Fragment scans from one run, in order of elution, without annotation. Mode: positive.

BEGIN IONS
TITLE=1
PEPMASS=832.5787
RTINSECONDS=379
832.5820 100
184.0726 14
773.4959 4
745.4784 2
579.5396 2
478.3363 1
780.5338 1
772.4982 1
579.5615 1
576.2730 1
END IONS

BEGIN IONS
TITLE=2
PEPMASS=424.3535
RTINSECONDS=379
239.1499 100
88.1120 13
89.0611 7
END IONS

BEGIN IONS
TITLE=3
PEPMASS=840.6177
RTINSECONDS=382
782.5665 100
655.5652 75
184.0741 14
780.5593 6
780.5312 3
502.3273 2
END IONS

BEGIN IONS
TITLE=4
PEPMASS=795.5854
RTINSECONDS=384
579.5377 100
795.5760 20
778.5579 17
700.2744 4
184.0771 3
778.5290 3
END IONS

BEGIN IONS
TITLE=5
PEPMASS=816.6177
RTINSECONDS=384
758.5703 100
631.5681 16
184.0747 13
END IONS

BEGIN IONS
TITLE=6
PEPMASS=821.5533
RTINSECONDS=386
821.5469 100
739.5642 11
739.5845 9
579.5427 8
556.5062 7
780.5383 7
762.4355 5
519.3117 4
761.4451 4
519.3246 3
END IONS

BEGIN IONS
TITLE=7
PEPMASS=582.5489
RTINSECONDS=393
582.5452 100
59.0653 22
547.4676 9
END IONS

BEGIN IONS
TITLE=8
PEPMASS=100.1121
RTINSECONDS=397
55.0577 100
100.1150 99
83.0869 84
53.0426 5
58.0668 5
END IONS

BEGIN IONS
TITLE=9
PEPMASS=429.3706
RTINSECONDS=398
429.3710 100
165.0989 13
271.1430 8
383.3340 7
88.1116 6
300.1564 6
201.1278 5
165.0867 2
88.1209 2
175.1049 1
END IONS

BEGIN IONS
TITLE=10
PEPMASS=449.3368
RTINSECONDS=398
449.3386 100
59.0627 38
END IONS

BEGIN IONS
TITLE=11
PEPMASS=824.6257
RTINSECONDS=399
766.5747 100
824.6254 17
764.4711 15
184.0729 13
762.4750 7
725.5314 3
721.4370 2
END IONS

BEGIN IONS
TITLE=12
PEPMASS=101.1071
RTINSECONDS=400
101.1106 100
84.0915 45
56.0606 41
59.0627 29
59.0679 4
END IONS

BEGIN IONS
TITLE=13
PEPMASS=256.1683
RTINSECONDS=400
239.1478 100
163.0784 52
127.0830 15
105.0392 15
195.9508 12
133.0977 10
89.0612 9
113.9523 5
85.0479 4
END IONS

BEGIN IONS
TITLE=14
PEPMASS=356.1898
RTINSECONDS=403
356.1949 100
227.1278 54
283.1773 53
311.1778 15
133.0886 10
121.0604 10
73.0312 6
END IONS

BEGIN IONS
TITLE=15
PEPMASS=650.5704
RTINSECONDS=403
650.5674 100
88.1142 19
101.1011 1
100.1130 1
END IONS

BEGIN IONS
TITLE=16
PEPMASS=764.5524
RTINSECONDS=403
764.5545 100
579.5344 27
705.4822 23
581.4775 2
146.9837 1
559.5060 1
581.4991 1
762.1376 1
327.2917 1
184.0751 1
END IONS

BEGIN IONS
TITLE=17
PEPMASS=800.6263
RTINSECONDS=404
742.5733 100
800.6170 20
184.0724 15
740.4873 5
741.4650 5
738.4785 4
392.2880 2
391.2951 2
END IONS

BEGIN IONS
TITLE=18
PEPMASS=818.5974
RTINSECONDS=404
818.6082 100
760.5840 95
184.0733 20
END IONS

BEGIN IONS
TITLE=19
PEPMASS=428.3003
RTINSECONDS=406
428.3046 100
299.1443 25
165.0932 18
383.2871 12
271.1508 9
233.1933 7
121.0620 5
102.1239 2
102.1325 2
57.0722 2
END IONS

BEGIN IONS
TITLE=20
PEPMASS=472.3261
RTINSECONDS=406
472.3235 100
315.1768 32
427.3080 12
277.2159 8
209.1177 3
165.0957 2
121.0605 1
END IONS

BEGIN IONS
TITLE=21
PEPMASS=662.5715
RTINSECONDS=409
662.5688 100
100.1117 17
END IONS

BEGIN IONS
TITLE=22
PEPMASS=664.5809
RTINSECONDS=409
629.5433 100
428.3553 66
647.5775 61
133.0839 58
100.1142 53
102.1296 48
606.4117 39
233.1864 37
584.4755 19
132.1351 18
END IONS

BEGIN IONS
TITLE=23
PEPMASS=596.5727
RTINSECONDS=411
596.5784 100
59.0630 16
88.1121 2
END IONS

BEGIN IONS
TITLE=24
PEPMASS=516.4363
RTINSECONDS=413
516.4395 100
359.2099 63
471.3288 53
165.0905 49
73.0313 13
121.0647 11
88.1088 10
277.2026 8
264.2611 8
277.2320 5
END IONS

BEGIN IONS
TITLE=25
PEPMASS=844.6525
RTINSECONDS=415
786.6003 100
659.5961 27
844.6482 27
184.0720 14
784.5232 4
784.4963 4
784.5677 3
785.5369 2
END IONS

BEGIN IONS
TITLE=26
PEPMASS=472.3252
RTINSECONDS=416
472.3268 100
315.1815 35
455.3995 14
133.0872 2
121.0621 2
END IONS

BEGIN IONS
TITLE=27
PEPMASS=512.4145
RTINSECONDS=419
512.4073 100
327.1968 76
177.1174 31
221.1294 28
133.0854 27
88.1170 17
89.0632 7
END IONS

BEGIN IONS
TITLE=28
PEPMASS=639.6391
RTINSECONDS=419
639.6367 100
88.1140 41
534.5176 17
264.2715 9
552.5350 8
516.5054 2
621.5373 2
552.5589 1
516.5263 1
END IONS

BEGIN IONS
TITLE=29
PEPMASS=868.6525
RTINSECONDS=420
810.5886 100
810.6131 65
808.4949 56
808.5685 47
765.4745 39
783.5844 36
184.0730 26
749.5278 19
574.5099 14
808.5264 11
END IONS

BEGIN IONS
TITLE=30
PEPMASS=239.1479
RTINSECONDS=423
163.0707 100
84.0833 57
59.0487 48
170.0818 20
END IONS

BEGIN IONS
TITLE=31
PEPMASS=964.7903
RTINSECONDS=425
574.5169 100
964.7955 48
413.2661 19
689.0417 3
END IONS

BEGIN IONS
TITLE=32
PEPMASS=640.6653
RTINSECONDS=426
88.1131 100
535.5304 55
89.1160 21
264.2669 16
553.5397 12
534.5184 8
552.5390 7
517.5262 6
265.2670 6
574.5199 5
END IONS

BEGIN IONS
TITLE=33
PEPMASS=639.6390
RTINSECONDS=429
639.6391 100
88.1137 35
534.5259 20
552.5344 8
264.2691 7
282.2821 1
516.5101 1
END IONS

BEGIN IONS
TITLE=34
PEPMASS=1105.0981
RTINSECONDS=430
534.5248 100
535.5278 100
553.5374 44
552.5355 43
264.2686 13
516.5135 6
517.5174 5
265.2737 5
END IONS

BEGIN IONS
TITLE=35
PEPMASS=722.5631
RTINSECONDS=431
581.5415 100
722.5604 81
580.5417 18
579.5321 10
184.0730 2
END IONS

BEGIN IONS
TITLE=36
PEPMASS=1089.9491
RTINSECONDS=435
575.5475 100
537.3970 12
538.3909 9
574.5323 5
END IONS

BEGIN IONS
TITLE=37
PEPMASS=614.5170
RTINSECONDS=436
614.5173 100
281.0192 24
579.3776 19
100.1149 15
295.0276 12
83.0880 6
563.3176 3
END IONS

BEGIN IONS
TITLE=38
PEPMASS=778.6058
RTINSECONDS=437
387.2882 100
392.2903 50
637.5525 45
720.5608 24
361.2717 18
418.3139 17
579.5395 16
390.2795 12
389.3021 11
579.5217 11
END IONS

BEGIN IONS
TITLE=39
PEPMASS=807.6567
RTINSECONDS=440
748.5607 100
579.5339 78
624.5674 70
720.5530 53
763.5939 5
762.6001 4
805.0419 3
772.6127 3
END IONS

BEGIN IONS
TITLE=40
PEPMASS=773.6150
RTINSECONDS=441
773.6226 100
762.6002 58
184.0736 24
725.5102 11
601.5197 6
763.6058 4
185.0777 3
492.3502 2
632.5716 1
END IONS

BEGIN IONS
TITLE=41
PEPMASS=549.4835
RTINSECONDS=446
549.4875 100
489.2523 29
317.1031 13
204.9797 4
377.1262 3
462.2204 3
335.1114 2
149.1286 2
265.2610 1
264.2643 1
END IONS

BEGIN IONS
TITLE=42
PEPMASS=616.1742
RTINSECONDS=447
616.1789 100
557.1655 16
542.5021 9
498.1454 3
497.1387 3
614.1891 2
END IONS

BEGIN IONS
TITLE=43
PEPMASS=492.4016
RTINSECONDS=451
102.1285 100
492.4036 82
475.3058 21
363.1750 14
419.2379 14
307.1142 9
251.0418 7
60.0866 6
391.2769 4
100.1127 4
END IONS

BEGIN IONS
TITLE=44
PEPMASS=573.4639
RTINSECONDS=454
500.4462 100
59.0621 12
482.4441 7
123.1213 6
556.4166 5
END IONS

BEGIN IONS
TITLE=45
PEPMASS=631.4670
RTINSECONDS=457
631.4756 100
631.5831 22
631.5228 12
630.6027 2
END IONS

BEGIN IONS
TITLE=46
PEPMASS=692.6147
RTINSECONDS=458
577.5131 100
692.6229 54
632.4648 31
632.4417 21
100.1134 12
END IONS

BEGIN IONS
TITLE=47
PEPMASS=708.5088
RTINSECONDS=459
708.5098 100
551.3274 47
663.4478 40
607.3823 19
495.2732 16
607.4041 13
495.2519 12
439.2132 2
663.4848 2
END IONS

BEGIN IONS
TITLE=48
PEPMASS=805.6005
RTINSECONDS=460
805.5923 100
143.1546 25
415.2675 20
414.2696 16
413.2569 9
641.5110 6
746.6052 6
745.4537 5
143.1159 4
746.5738 4
END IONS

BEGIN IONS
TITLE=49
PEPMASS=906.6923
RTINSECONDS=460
906.6798 100
821.6491 23
824.5463 11
844.6255 6
762.5469 6
846.4908 4
821.6915 4
583.5152 2
119.0870 1
END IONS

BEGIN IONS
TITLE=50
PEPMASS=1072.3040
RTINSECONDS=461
1072.2999 100
429.0933 35
355.0712 34
664.4582 27
681.4813 21
281.0521 10
371.0857 9
371.1028 8
445.1176 7
503.1064 6
END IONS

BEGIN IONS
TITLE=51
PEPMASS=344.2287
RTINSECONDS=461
327.0103 100
327.0769 93
250.9991 65
174.9905 53
98.9863 41
327.2091 25
215.0232 14
344.2309 14
153.0730 7
233.0404 7
END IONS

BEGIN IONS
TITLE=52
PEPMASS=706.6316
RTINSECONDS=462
605.4686 100
565.5497 94
706.6362 82
88.1144 32
316.1852 32
184.0712 28
629.5205 22
435.2488 18
413.2852 14
87.0482 8
END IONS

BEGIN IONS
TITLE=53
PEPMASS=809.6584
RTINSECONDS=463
809.6504 100
750.5779 21
626.5843 11
774.6519 1
586.5905 1
750.4871 1
626.5285 1
807.0709 1
722.4789 1
END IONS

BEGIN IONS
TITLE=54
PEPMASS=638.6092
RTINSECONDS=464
638.6086 100
603.5199 94
340.2963 30
621.5249 30
338.2773 18
339.2902 16
621.5546 12
603.5481 10
283.2719 8
339.2569 8
END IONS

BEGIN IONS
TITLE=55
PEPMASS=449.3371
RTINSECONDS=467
449.3394 100
59.0632 48
407.2373 2
END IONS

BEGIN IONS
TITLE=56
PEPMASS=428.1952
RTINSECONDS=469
271.1509 100
88.1156 30
165.0864 20
247.8903 17
299.1467 9
END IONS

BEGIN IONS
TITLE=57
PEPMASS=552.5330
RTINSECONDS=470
552.5264 100
534.5106 75
264.2690 67
282.2834 52
462.2974 16
535.5405 9
END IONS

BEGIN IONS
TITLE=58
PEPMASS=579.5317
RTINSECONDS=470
579.5388 100
579.3198 26
579.4966 13
579.3770 5
579.3549 3
579.4534 3
END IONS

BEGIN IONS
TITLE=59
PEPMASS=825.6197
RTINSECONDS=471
825.6211 100
766.5460 12
766.5004 2
162.9530 2
END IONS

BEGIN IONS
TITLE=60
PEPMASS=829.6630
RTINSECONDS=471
829.6625 100
769.5162 7
786.5239 5
309.2806 4
59.0638 4
755.5863 3
261.1086 3
798.5687 2
184.0709 1
END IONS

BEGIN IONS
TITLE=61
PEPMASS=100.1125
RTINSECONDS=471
55.0576 100
100.1141 95
83.0871 80
53.0420 6
58.0692 6
END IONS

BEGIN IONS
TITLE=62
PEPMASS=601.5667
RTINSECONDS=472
601.5638 100
528.4767 16
416.2542 3
415.2545 3
440.3811 3
584.4546 1
384.3131 1
462.4190 1
123.1155 1
383.3171 1
END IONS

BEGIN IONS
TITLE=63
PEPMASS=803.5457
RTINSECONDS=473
413.2659 100
803.5515 46
184.0745 4
301.1292 3
743.4547 3
END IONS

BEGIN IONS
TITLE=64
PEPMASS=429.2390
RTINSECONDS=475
429.2447 100
165.0928 23
208.9446 13
137.1014 8
411.3710 4
177.0962 3
88.1138 2
END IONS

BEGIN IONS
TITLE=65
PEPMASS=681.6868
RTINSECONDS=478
664.4560 100
608.3932 26
552.3369 22
496.2705 15
495.2669 7
551.3292 4
440.2024 3
383.1477 2
END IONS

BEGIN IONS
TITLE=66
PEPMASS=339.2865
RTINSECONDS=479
158.9972 100
98.9759 54
88.1104 29
256.9626 25
67.0554 6
END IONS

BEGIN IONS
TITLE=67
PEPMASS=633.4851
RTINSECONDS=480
633.4942 100
633.4654 59
633.3311 16
633.3593 8
633.5493 8
632.6028 8
633.3894 5
633.6310 5
632.6188 5
END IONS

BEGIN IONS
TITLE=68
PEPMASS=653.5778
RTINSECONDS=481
408.3127 100
653.5778 26
59.0645 19
380.2923 16
88.1157 15
355.2918 8
END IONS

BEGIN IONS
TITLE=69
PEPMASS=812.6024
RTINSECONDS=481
812.6103 100
629.5402 13
753.5377 9
607.5669 5
627.5526 4
753.5677 4
627.5101 3
752.4968 3
184.0684 3
208.0008 1
END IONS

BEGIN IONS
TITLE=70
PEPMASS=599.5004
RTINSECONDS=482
599.4990 100
413.2792 7
END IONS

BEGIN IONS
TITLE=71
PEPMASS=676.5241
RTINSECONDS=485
616.1716 100
201.1174 10
197.0766 5
197.0865 3
END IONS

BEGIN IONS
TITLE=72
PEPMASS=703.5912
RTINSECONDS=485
703.5814 100
643.5157 18
184.0734 14
645.5409 5
END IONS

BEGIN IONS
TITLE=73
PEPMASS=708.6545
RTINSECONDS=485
708.6469 100
593.5179 71
88.1139 55
607.3830 51
663.4387 32
495.2626 28
318.2083 22
691.4837 22
519.3314 19
663.4641 11
END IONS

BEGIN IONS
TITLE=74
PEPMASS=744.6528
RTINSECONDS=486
184.0731 100
603.5228 87
525.4768 53
499.3999 26
631.6215 26
684.4848 20
603.5523 19
100.1139 18
470.3565 14
430.3302 11
END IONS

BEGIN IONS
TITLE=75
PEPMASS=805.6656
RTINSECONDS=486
805.6656 100
415.2701 12
413.2658 11
59.0636 10
414.2633 9
143.1565 7
576.5085 6
745.4981 6
414.2819 5
505.3750 4
END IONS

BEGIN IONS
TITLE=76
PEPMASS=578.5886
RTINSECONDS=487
578.5822 100
266.2819 25
560.5643 19
284.2881 10
561.4750 9
518.4550 7
312.3447 5
312.3216 2
88.1124 1
END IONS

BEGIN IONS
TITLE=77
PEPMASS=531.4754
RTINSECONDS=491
475.4116 100
419.3497 69
149.0595 37
107.0483 21
167.0674 14
458.3988 11
411.1905 5
141.1364 4
219.1696 4
351.1222 4
END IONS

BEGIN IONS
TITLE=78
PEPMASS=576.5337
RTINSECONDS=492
576.5325 100
559.3865 21
102.1305 5
277.2121 5
233.1920 3
133.0835 2
88.1161 2
147.0824 2
447.2445 1
59.0606 1
END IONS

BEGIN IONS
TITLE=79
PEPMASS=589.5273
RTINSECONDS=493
589.5293 100
59.0642 20
572.3738 3
516.4752 3
419.2146 1
END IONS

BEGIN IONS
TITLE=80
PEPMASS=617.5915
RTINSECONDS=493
617.5980 100
544.5125 13
478.4589 3
123.1159 1
600.4456 1
478.4799 1
615.6317 1
102.1274 1
473.3951 1
END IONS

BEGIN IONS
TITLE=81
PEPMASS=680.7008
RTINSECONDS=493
663.4528 100
607.3918 30
551.3295 27
495.2693 18
680.7004 12
439.2041 4
END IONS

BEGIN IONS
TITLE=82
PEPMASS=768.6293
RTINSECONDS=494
768.6380 100
495.3687 19
579.5294 15
549.4952 10
497.3815 7
512.4250 7
184.0715 7
627.5184 5
523.4091 5
719.5676 4
END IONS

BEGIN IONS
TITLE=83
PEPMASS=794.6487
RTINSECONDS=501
794.6525 100
521.3806 23
575.4982 14
497.3846 9
495.3697 5
184.0738 4
503.4091 3
745.5930 3
494.3920 3
759.6519 2
END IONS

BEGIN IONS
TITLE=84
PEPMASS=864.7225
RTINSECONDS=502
763.5943 100
804.4905 40
184.0706 33
804.4465 29
787.4516 23
88.1119 18
837.6748 17
829.7076 17
763.6309 17
575.4730 14
END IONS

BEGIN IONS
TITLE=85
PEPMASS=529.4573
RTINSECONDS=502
529.4567 100
259.1722 27
221.1191 21
165.0542 19
277.1805 13
473.4183 10
147.0433 4
57.0706 3
473.3999 3
END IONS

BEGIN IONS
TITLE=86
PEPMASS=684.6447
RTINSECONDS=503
684.6435 100
666.6530 16
300.2843 10
580.5469 8
467.4092 5
429.0965 5
END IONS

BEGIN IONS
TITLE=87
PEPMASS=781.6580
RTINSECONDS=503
781.6524 100
508.3946 13
476.3495 6
507.4156 4
534.5241 3
764.6504 2
721.4450 2
721.4678 2
END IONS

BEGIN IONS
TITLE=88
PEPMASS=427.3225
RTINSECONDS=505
427.3198 100
323.0196 31
344.9756 13
88.1086 10
185.1133 5
END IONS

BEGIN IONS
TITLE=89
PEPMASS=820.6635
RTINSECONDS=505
820.6702 100
521.3885 21
601.5254 18
430.2444 10
523.3910 10
785.6650 10
429.2426 9
503.4033 8
758.4822 6
760.4639 5
END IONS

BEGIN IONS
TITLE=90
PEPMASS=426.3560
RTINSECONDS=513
426.3578 100
88.1135 49
288.9276 21
354.8605 16
256.1707 16
336.8703 13
354.8839 11
365.9690 9
296.1892 8
239.1486 7
END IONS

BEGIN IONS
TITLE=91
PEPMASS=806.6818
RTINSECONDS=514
806.6783 100
743.4569 31
507.4052 24
721.4753 21
533.4234 21
415.2735 17
789.6621 16
414.2661 14
577.5146 13
746.5055 11
END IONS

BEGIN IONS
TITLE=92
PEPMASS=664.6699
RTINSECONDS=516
552.3298 100
629.5339 67
608.3862 59
440.2097 46
591.4894 38
496.2610 36
647.5278 31
495.2626 27
629.5529 22
646.5513 18
END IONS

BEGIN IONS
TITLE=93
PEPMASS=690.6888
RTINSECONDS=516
690.6951 100
673.4732 16
417.3311 13
575.4877 6
673.5703 4
59.0635 1
END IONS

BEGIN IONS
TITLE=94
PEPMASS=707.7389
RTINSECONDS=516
602.5211 100
410.3347 69
408.3173 63
690.5704 45
409.3326 39
574.4955 33
707.7479 30
630.5463 29
412.3515 29
606.6086 28
END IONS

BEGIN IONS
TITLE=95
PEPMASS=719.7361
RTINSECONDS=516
719.7363 100
88.1128 26
184.0759 22
563.4468 9
329.2386 9
632.6428 7
702.5670 5
632.6274 4
604.5610 2
END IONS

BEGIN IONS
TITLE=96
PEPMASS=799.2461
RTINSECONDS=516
799.2454 100
524.4202 51
579.5223 37
525.4064 33
499.3932 30
392.2870 20
498.3870 19
391.2952 16
523.3789 15
578.5280 14
END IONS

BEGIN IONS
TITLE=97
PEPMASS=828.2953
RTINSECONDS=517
828.3047 100
571.3788 21
88.1102 14
END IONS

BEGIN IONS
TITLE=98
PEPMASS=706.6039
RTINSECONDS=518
706.6077 100
409.3341 20
519.4483 17
407.3060 12
601.5212 11
407.3239 10
445.3826 8
411.3508 7
545.4607 7
409.3243 6
END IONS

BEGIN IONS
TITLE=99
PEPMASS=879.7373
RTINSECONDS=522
879.7360 100
819.4521 8
819.5129 6
606.5670 2
819.5978 2
597.4678 1
574.4954 1
819.4830 1
797.6262 1
END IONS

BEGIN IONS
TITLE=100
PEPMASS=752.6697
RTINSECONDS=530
752.6710 100
88.1127 33
361.2363 8
455.3517 8
362.2379 7
717.5838 6
665.5376 5
361.2701 4
750.2695 4
549.4897 4
END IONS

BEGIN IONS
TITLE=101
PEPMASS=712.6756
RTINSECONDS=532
712.6739 100
694.6714 36
676.6611 31
694.6954 26
517.4629 14
310.3070 5
88.1148 1
END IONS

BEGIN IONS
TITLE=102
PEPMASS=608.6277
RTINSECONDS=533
608.6287 100
590.6238 38
268.2974 34
591.5773 34
END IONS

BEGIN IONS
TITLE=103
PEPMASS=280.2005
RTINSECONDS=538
98.9761 100
150.0285 66
159.0010 64
202.0534 64
99.9780 62
160.0387 62
160.0017 58
280.1967 56
159.0273 38
220.0979 34
END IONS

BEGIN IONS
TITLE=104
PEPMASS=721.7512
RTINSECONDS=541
580.5376 100
721.7545 94
579.5314 26
88.1147 26
451.2196 20
606.5663 12
397.2766 12
634.6708 9
59.0629 7
606.5381 5
END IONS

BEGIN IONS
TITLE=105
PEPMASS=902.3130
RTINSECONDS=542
902.3253 100
885.3774 61
603.5228 40
902.3017 36
88.1125 28
601.5264 21
884.6753 15
59.0653 8
59.0734 2
END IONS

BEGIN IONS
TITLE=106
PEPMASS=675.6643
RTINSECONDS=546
640.6280 100
360.3524 19
675.6633 12
658.6385 2
END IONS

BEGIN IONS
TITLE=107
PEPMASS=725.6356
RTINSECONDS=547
725.6347 100
364.2675 23
335.1345 22
59.0622 14
413.2624 8
627.5494 7
END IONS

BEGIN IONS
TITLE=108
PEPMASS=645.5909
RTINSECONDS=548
460.2788 100
645.5936 32
177.1120 23
628.4797 21
459.2846 18
133.0904 15
98.9838 13
183.2120 11
57.0717 10
85.1006 4
END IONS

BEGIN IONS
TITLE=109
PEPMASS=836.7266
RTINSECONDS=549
836.7266 100
563.4632 28
537.4498 17
591.4973 17
549.4853 14
523.4658 13
521.4565 8
619.5326 8
565.4812 7
819.7168 6
END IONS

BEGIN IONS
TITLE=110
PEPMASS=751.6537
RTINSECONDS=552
751.6561 100
88.1134 39
59.0663 16
89.1154 11
361.2361 3
END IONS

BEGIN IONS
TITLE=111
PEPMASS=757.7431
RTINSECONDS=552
757.7438 100
100.1137 33
697.5889 30
337.2419 14
338.2453 10
83.0868 3
398.3032 3
696.5817 2
755.3346 1
696.6034 1
END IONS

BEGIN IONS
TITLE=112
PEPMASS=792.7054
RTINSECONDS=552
792.6989 100
184.0742 16
732.5637 15
680.6304 10
100.1142 8
756.6302 8
696.5728 7
369.3707 7
607.5714 7
337.2436 7
END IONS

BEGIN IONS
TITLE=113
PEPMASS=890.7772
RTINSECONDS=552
855.7426 100
890.7745 72
575.5012 27
599.5024 26
573.4882 26
601.5186 22
577.5182 15
591.4915 10
873.7490 9
603.5272 8
END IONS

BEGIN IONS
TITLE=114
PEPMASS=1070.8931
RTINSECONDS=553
413.2652 100
680.6188 96
1070.8928 74
414.2731 2
END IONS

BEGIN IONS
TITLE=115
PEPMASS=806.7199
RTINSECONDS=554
806.7117 100
575.5012 41
88.1134 17
702.6043 13
549.4827 7
603.5388 6
547.4756 5
521.4639 3
577.5239 3
789.6534 3
END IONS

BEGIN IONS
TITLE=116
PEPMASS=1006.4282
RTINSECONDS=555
1006.4300 100
677.6169 69
677.5981 13
88.1121 5
696.5849 4
END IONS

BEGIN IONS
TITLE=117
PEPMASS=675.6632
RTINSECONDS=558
640.6286 100
360.3528 16
675.6647 11
658.6386 3
END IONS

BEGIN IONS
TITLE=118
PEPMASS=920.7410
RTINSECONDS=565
920.7403 100
885.7820 19
603.5284 11
602.5234 10
604.5333 4
601.5159 4
903.7947 3
605.5479 2
884.7674 2
860.5970 1
END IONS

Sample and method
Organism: Homo sapiens
Treatment: one hour after acute exercise
Material: subcutaneous adipose tissue
Method: QTOF positive mode
Data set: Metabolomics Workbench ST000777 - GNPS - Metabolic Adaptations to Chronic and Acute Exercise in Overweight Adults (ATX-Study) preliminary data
